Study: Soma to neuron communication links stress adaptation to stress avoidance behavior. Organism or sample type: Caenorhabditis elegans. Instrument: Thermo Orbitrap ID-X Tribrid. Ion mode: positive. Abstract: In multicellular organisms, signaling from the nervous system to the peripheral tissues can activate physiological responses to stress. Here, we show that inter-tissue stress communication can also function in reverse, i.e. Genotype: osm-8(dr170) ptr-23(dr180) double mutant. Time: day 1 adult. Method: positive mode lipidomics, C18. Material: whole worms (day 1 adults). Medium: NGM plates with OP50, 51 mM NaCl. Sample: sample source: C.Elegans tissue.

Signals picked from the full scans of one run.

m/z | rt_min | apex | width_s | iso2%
1151.238 | 5.43 | 3.9e5 | 8 | -
460.698 | 5.43 | 1.7e5 | 18 | -
279.159 | 5.46 | 1.3e6 | 70 | -
1065.160 | 5.46 | 9.3e5 | 8 | -
710.443 | 5.46 | 7.9e5 | 6 | -
478.389 | 5.46 | 7.3e5 | 61 | -
402.358 | 5.46 | 7.1e5 | 8 | -
861.545 | 5.46 | 4.0e5 | 9 | -
588.447 | 5.46 | 3.3e5 | 6 | -
856.533 | 5.46 | 2.2e5 | 8 | -
533.334 | 5.46 | 2.2e5 | 8 | -
450.357 | 5.46 | 1.5e5 | 59 | -
379.282 | 5.48 | 1.0e6 | 8 | -
796.548 | 5.48 | 5.0e5 | 46 | -
798.506 | 5.51 | 1.8e6 | 9 | 15
350.217 | 5.51 | 4.6e5 | 163 | -
383.331 | 5.51 | 4.2e5 | 8 | -
772.513 | 5.51 | 3.0e5 | 12 | -
846.586 | 5.51 | 2.4e5 | 24 | -
786.506 | 5.54 | 5.6e5 | 9 | -
756.503 | 5.54 | 3.0e5 | 6 | -
444.295 | 5.54 | 1.6e5 | 149 | -
855.557 | 5.59 | 1.7e5 | 18 | -
416.373 | 5.61 | 1.4e6 | 9 | -
393.298 | 5.61 | 7.6e5 | 9 | -
259.190 | 5.61 | 5.1e5 | 9 | -
786.564 | 5.61 | 4.0e5 | 12 | -
388.342 | 5.61 | 2.3e5 | 9 | -
642.465 | 5.61 | 1.9e5 | 6 | -
912.559 | 5.61 | 1.9e5 | 6 | -
798.528 | 5.64 | 8.2e5 | 11 | -
837.546 | 5.64 | 4.6e5 | 9 | -
818.524 | 5.64 | 4.3e5 | 9 | -
458.420 | 5.64 | 2.2e5 | 9 | -
702.213 | 5.64 | 2.0e5 | 9 | -
850.540 | 5.66 | 3.2e5 | 6 | -
770.496 | 5.66 | 2.3e5 | 9 | -
733.949 | 5.69 | 5.3e5 | 9 | -
1466.891 | 5.69 | 3.3e5 | 8 | 54
736.491 | 5.69 | 1.9e5 | 14 | -
